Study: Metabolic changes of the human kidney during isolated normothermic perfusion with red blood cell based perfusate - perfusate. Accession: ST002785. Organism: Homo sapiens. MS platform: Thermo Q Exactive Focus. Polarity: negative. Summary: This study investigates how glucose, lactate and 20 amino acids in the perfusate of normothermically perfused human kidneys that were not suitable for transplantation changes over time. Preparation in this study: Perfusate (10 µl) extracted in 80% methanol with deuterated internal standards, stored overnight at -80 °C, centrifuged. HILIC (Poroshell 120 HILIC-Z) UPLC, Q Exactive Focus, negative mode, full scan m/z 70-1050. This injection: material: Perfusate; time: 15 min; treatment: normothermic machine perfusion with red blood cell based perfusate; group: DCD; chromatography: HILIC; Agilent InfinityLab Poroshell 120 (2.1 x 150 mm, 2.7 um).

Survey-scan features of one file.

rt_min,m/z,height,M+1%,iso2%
10.16,225.061,4.6e4,-,-
10.18,172.061,3.4e4,-,-
10.19,135.030,2.4e5,-,-
10.20,171.066,1.9e5,-,-
10.20,278.981,5.4e4,-,-
10.20,119.001,4.3e4,-,-
10.22,119.069,4.6e4,-,-
10.22,123.989,6.9e4,-,-
10.23,123.026,4.9e4,-,-
10.26,135.030,2.5e5,-,-
10.28,119.001,3.9e4,-,-
10.33,135.030,2.8e5,-,-
10.33,154.965,2.1e5,-,-
10.35,119.070,4.3e4,-,-
10.36,119.001,4.6e4,-,-
10.38,130.051,7.9e4,-,-
10.41,173.082,2.8e5,10,-
10.41,308.060,5.2e4,-,-
10.41,298.114,3.3e4,-,-
10.42,115.921,1.5e5,-,-
10.42,122.033,3.9e4,-,-
10.42,143.915,3.8e4,-,-
10.42,132.923,3.2e4,-,-
10.42,135.030,2.7e5,-,-
10.42,364.019,5.8e4,-,-
10.42,187.965,4.1e4,-,-
10.44,184.028,3.7e4,-,-
10.44,151.026,1.9e5,-,-
10.44,375.126,4.7e4,-,-
10.44,304.052,4.0e4,-,-
10.44,615.174,3.9e4,31,-
10.45,170.043,9.3e4,-,-
10.45,201.113,4.5e4,-,-
10.46,193.035,2.8e5,8,-
10.46,122.033,4.4e4,-,-
10.46,203.028,8.7e4,-,-
10.46,173.093,3.7e4,-,-
10.46,308.098,3.4e4,-,-
10.47,195.906,1.2e5,-,-
10.47,244.055,3.5e4,-,-
10.47,160.081,3.5e4,-,-
10.47,119.053,3.4e4,-,-
10.47,392.042,3.2e4,-,-
10.51,304.078,6.3e4,-,-
10.55,119.000,4.7e4,-,-
10.56,232.979,6.8e4,-,-
10.56,555.153,8.1e4,-,-
10.56,122.033,4.9e4,-,-
10.56,215.039,4.8e4,-,-
10.56,196.902,3.7e4,-,-
10.56,301.061,3.5e4,-,-
10.59,152.044,3.8e4,-,-
10.60,130.062,2.8e5,-,-
10.60,370.060,8.7e4,-,-
10.60,417.148,5.0e4,-,-
10.60,217.108,1.1e5,-,-
10.61,182.068,3.2e4,-,-
10.63,145.098,1.2e5,-,-
10.64,96.986,3.8e4,-,-
10.64,208.934,3.7e4,-,-
10.65,142.996,6.4e4,-,-
10.65,192.911,4.3e4,-,-
10.65,100.985,4.3e4,-,-
10.65,173.045,7.1e4,-,-
10.66,230.039,4.6e4,-,-
10.67,272.062,5.1e4,-,-
10.68,99.006,2.6e5,-,-
10.69,98.972,6.9e4,-,-
10.69,96.986,4.0e4,-,-
10.69,166.022,2.8e5,6,-
10.69,152.986,6.9e4,-,-
10.70,185.082,3.2e4,-,-
10.71,215.092,4.4e4,-,-
10.71,331.063,4.0e4,-,-
10.71,201.040,3.4e4,-,-
10.71,235.953,1.7e5,-,-
10.71,203.056,1.2e5,-,-
10.71,263.113,6.2e4,-,-
10.71,219.087,4.0e4,-,-
10.71,217.071,3.9e4,-,-
10.72,142.979,7.1e4,-,-
10.72,143.035,6.8e4,-,-
10.72,284.919,5.7e4,-,-
10.72,237.949,5.1e4,-,-
10.72,233.103,4.5e4,-,-
10.72,231.087,3.6e4,-,-
10.72,404.104,1.1e5,-,-
10.72,159.030,5.5e4,-,-
10.72,249.986,4.1e4,-,-
10.72,249.098,3.4e4,-,-
10.73,191.056,7.9e4,-,-
10.73,202.072,7.7e4,-,-
10.73,202.945,4.4e4,-,-
10.73,203.092,4.1e4,-,-
10.74,292.115,5.2e4,-,-
10.74,190.018,4.0e4,-,-
10.75,205.071,8.7e4,-,-
10.75,189.040,8.5e4,-,-
10.75,299.024,6.5e4,-,-
10.75,258.062,3.4e4,-,-
